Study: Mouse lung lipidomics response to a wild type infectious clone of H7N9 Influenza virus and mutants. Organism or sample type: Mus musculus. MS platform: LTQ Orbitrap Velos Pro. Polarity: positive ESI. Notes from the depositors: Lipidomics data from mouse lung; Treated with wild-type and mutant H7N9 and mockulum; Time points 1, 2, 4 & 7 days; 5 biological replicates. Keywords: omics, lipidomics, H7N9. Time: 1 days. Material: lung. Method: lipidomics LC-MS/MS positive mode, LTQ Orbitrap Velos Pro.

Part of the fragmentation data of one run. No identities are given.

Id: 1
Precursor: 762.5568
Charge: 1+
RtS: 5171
mz: [100.112, 184.073, 185.077, 495.265, 551.328, 607.391]
rel_int: [100, 84, 4, 8, 14, 11]

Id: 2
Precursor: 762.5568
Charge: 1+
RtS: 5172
mz: [183.992, 607.500, 663.488, 744.712, 745.642]
rel_int: [17, 8, 100, 8, 4]

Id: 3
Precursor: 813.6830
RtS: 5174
mz: [183.983, 628.567, 725.695, 753.506, 754.602, 755.662, 794.834, 795.791, 796.770]
rel_int: [100, 10, 4, 6, 5, 7, 6, 37, 6]

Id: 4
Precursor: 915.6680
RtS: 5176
mz: [469.382, 855.702, 897.186, 897.948, 898.884]
rel_int: [100, 7, 5, 8, 5]

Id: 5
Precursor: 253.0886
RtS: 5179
mz: [100.112, 108.927, 116.968, 126.937, 132.963, 150.973, 168.984, 179.068, 195.036, 211.031, 217.158, 235.168]
rel_int: [5, 44, 6, 11, 16, 3, 100, 4, 6, 25, 4, 4]

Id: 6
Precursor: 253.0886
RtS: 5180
mz: [123.100, 151.048, 168.980, 179.102, 193.005, 195.093, 197.173, 207.262, 211.034, 217.203, 225.237, 235.145, 236.140]
rel_int: [7, 3, 9, 4, 15, 23, 4, 4, 100, 6, 3, 62, 5]

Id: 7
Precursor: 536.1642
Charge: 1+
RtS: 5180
mz: [149.045, 167.055, 221.084, 223.064, 239.094, 281.051, 299.062, 326.965, 341.018, 344.976, 359.029, 415.037, 417.856, 476.870]
rel_int: [57, 12, 12, 10, 7, 78, 100, 7, 11, 21, 13, 47, 6, 6]

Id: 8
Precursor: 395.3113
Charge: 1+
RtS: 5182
mz: [109.089, 123.142, 137.064, 151.116, 165.115, 233.290, 281.224, 307.261, 335.283, 337.252, 349.386, 359.397, 377.322, 378.355]
rel_int: [8, 10, 7, 12, 11, 6, 7, 15, 27, 9, 9, 15, 100, 9]

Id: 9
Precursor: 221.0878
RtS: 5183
mz: [102.952, 104.968, 116.968, 118.984, 132.999, 161.031, 179.041, 221.088]
rel_int: [4, 9, 6, 76, 4, 50, 17, 100]

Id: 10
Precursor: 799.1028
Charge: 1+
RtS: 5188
mz: [429.085, 604.943, 669.487, 710.996, 738.522, 739.540, 740.745, 741.653, 755.602, 763.104, 763.767, 780.684, 781.694, 782.442]
rel_int: [18, 21, 14, 11, 21, 88, 32, 14, 13, 14, 18, 56, 100, 17]

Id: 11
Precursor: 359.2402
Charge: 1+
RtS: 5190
mz: [123.142, 169.094, 197.103, 211.143, 271.120, 283.312, 285.262, 299.240, 300.105, 301.357, 313.365, 314.309, 341.276, 342.266]
rel_int: [18, 9, 13, 18, 23, 9, 10, 24, 9, 15, 21, 9, 100, 38]

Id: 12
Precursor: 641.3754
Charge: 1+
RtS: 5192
mz: [195.021, 283.302, 405.250, 469.552, 511.410, 553.492, 567.344, 580.878, 581.551, 583.314, 584.303, 622.701, 623.477, 624.425]
rel_int: [26, 35, 18, 16, 18, 16, 15, 16, 46, 46, 14, 18, 100, 28]

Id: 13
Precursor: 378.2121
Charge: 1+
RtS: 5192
mz: [97.065, 100.113, 109.101, 115.074, 123.080, 123.117, 159.187, 164.107, 266.826, 290.251, 296.192, 298.838, 360.207, 360.287]
rel_int: [51, 57, 59, 42, 75, 48, 36, 44, 35, 37, 40, 37, 34, 100]

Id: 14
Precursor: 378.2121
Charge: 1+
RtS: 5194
mz: [97.101, 99.038, 100.126, 112.996, 115.073, 123.036, 291.285, 318.320, 320.269, 342.281, 343.197, 359.441, 360.336, 361.190]
rel_int: [17, 18, 15, 20, 13, 20, 11, 22, 20, 14, 18, 19, 100, 79]

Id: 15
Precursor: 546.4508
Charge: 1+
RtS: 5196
mz: [447.307, 486.553, 488.401, 528.397, 529.394]
rel_int: [100, 3, 4, 22, 28]

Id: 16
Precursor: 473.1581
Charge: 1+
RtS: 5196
mz: [103.075, 116.968, 123.041, 181.083, 195.036, 195.099, 209.077, 237.083, 255.120, 267.121, 296.941, 341.158, 361.157, 417.218]
rel_int: [11, 16, 6, 4, 100, 4, 6, 37, 5, 7, 5, 5, 11, 13]

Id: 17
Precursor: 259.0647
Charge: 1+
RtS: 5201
mz: [115.004, 135.130, 141.109, 156.915, 189.234, 198.252, 199.185, 201.122, 213.267, 217.081, 227.185, 231.191, 241.127, 242.092]
rel_int: [8, 16, 8, 19, 12, 18, 37, 22, 16, 100, 8, 12, 71, 48]

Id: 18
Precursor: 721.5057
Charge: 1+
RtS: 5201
mz: [121.007, 137.058, 147.931, 184.073, 185.077, 238.797, 251.318, 307.085, 687.767]
rel_int: [4, 5, 6, 100, 17, 6, 5, 4, 5]

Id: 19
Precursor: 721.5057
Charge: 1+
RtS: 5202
mz: [184.057, 319.225, 394.725, 423.154, 517.347, 559.427, 633.512, 647.548, 661.463, 663.354, 689.450, 702.777, 703.694, 704.716]
rel_int: [24, 13, 19, 13, 23, 14, 23, 22, 78, 33, 17, 29, 100, 26]

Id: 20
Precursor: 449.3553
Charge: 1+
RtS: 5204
mz: [95.086, 109.101, 123.081, 123.116, 149.023, 150.026, 163.150, 177.088, 277.106, 334.177, 361.300, 389.236, 431.316, 449.359]
rel_int: [10, 13, 5, 12, 14, 6, 5, 5, 5, 4, 5, 7, 5, 100]

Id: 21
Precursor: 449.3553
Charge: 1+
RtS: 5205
mz: [85.121, 99.101, 100.118, 141.046, 142.039, 143.134, 289.163, 290.129, 291.101, 308.123, 309.117, 389.231, 391.196, 431.328]
rel_int: [24, 20, 13, 71, 57, 15, 27, 93, 100, 23, 25, 27, 14, 73]

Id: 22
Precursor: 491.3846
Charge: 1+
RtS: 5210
mz: [329.201, 392.271, 403.294, 417.331, 431.312, 433.353, 434.273, 435.279, 436.216, 449.415, 455.307, 473.387, 474.316, 482.891]
rel_int: [5, 8, 15, 10, 28, 16, 6, 12, 6, 6, 8, 100, 18, 13]

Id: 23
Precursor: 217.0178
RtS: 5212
mz: [115.041, 121.095, 147.153, 155.038, 157.002, 157.957, 158.943, 173.095, 174.068, 175.148, 176.016, 189.130, 199.084, 200.091]
rel_int: [18, 11, 10, 46, 100, 27, 8, 90, 9, 9, 38, 10, 99, 11]

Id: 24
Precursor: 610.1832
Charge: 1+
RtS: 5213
mz: [149.045, 167.055, 221.084, 239.095, 266.999, 281.051, 283.264, 285.010, 299.062, 344.977, 355.070, 400.985, 415.037, 418.995]
rel_int: [15, 3, 27, 11, 5, 14, 10, 29, 19, 4, 100, 12, 9, 5]

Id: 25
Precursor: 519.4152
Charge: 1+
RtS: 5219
mz: [253.144, 255.149, 313.193, 387.263, 389.330, 431.374, 445.266, 459.403, 461.314, 473.398, 483.404, 501.399, 502.360, 503.198]
rel_int: [8, 9, 11, 10, 7, 8, 20, 28, 25, 11, 14, 100, 24, 10]

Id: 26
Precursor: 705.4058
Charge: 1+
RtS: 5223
mz: [123.041, 181.083, 184.073, 211.095, 239.125, 253.139, 255.121, 259.065, 309.150, 327.078, 453.218, 469.331, 579.346, 614.354]
rel_int: [18, 9, 46, 6, 6, 7, 8, 100, 5, 17, 11, 11, 7, 8]

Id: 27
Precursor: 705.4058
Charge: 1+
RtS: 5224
mz: [259.021, 469.360, 470.013, 575.423, 579.382, 617.459, 645.537, 647.669, 687.583, 688.675]
rel_int: [64, 100, 4, 5, 10, 5, 15, 5, 16, 6]

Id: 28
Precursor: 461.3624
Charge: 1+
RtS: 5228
mz: [85.093, 99.132, 113.035, 141.027, 148.946, 154.990, 255.108, 289.022, 303.051, 307.100, 321.129, 387.245, 443.293, 461.363]
rel_int: [23, 34, 6, 66, 9, 43, 6, 100, 77, 36, 30, 8, 30, 14]

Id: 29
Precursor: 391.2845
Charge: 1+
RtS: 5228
mz: [71.082, 113.058, 148.932, 166.926, 261.056, 279.074, 373.228]
rel_int: [11, 35, 89, 20, 16, 100, 11]

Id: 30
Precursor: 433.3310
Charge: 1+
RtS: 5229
mz: [85.102, 99.054, 127.064, 141.070, 149.000, 275.074, 289.163, 293.142, 307.146, 319.023, 320.872, 322.910, 415.352, 416.250]
rel_int: [27, 13, 54, 61, 18, 100, 81, 27, 23, 7, 52, 40, 18, 7]
